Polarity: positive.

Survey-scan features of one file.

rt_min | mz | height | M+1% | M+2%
17.78 | 672.588 | 1.4e2 | - | -
17.79 | 146.981 | 3.4e2 | - | -
17.79 | 570.469 | 1.8e2 | - | -
17.80 | 486.825 | 3.3e2 | - | -
17.80 | 527.850 | 2.2e2 | 39 | -
17.81 | 449.791 | 8.1e2 | 30 | 25
17.81 | 467.804 | 6.2e2 | - | -
17.81 | 139.988 | 4.8e2 | - | -
17.81 | 491.818 | 4.6e2 | - | -
17.81 | 453.788 | 4.2e2 | - | -
17.81 | 494.815 | 3.7e2 | - | -
17.82 | 338.872 | 8.5e2 | - | -
17.82 | 102.508 | 7.2e2 | - | -
17.82 | 139.925 | 6.1e2 | - | -
17.82 | 103.508 | 4.5e2 | - | -
17.82 | 192.978 | 4.2e2 | - | -
17.82 | 104.508 | 3.3e2 | - | -
17.82 | 152.954 | 3.3e2 | - | -
17.82 | 107.962 | 3.1e2 | - | -
17.82 | 109.963 | 2.4e2 | - | -
17.82 | 115.968 | 1.4e2 | - | -
17.83 | 111.017 | 8.0e2 | - | -
17.83 | 182.954 | 7.3e2 | 18 | -
17.83 | 303.878 | 6.5e2 | - | -
17.83 | 141.923 | 6.3e2 | - | -
17.83 | 180.953 | 5.2e2 | - | -
17.83 | 143.922 | 4.4e2 | - | -
17.83 | 330.865 | 2.1e2 | - | -
17.84 | 172.956 | 6.1e2 | - | -
17.84 | 300.895 | 1.2e2 | - | -
17.85 | 131.931 | 3.8e2 | - | -
17.87 | 158.005 | 1.3e2 | - | -
17.88 | 149.954 | 3.8e2 | - | -
17.88 | 151.953 | 2.1e2 | - | -
17.88 | 153.954 | 1.7e2 | - | -
17.88 | 285.856 | 1.3e2 | - | -
17.90 | 182.983 | 5.3e2 | 13 | -
17.91 | 158.960 | 7.0e2 | - | -
17.91 | 110.018 | 4.1e2 | - | -
17.92 | 111.978 | 2.0e2 | - | -
17.92 | 295.882 | 1.9e2 | - | -
17.92 | 299.893 | 1.7e2 | - | -
17.93 | 303.884 | 1.3e2 | - | -
17.94 | 154.990 | 4.2e2 | - | -
17.94 | 128.953 | 2.5e2 | - | -
17.95 | 297.882 | 1.3e2 | - | -
17.96 | 141.955 | 9.0e2 | - | -
17.96 | 130.967 | 3.3e2 | 11 | -
17.96 | 258.885 | 3.3e2 | - | -
17.96 | 295.885 | 1.7e2 | - | -
17.96 | 142.964 | 1.3e2 | - | -
17.97 | 139.968 | 1.4e2 | - | -
17.98 | 408.787 | 1.3e2 | - | -
18.00 | 159.970 | 1.6e2 | - | -
18.01 | 287.888 | 3.8e2 | - | -
18.04 | 113.960 | 8.1e2 | - | -
18.05 | 363.791 | 1.4e2 | - | -
18.05 | 111.974 | 1.6e2 | - | -
18.05 | 139.965 | 1.3e2 | - | -
18.06 | 246.864 | 2.9e2 | - | -
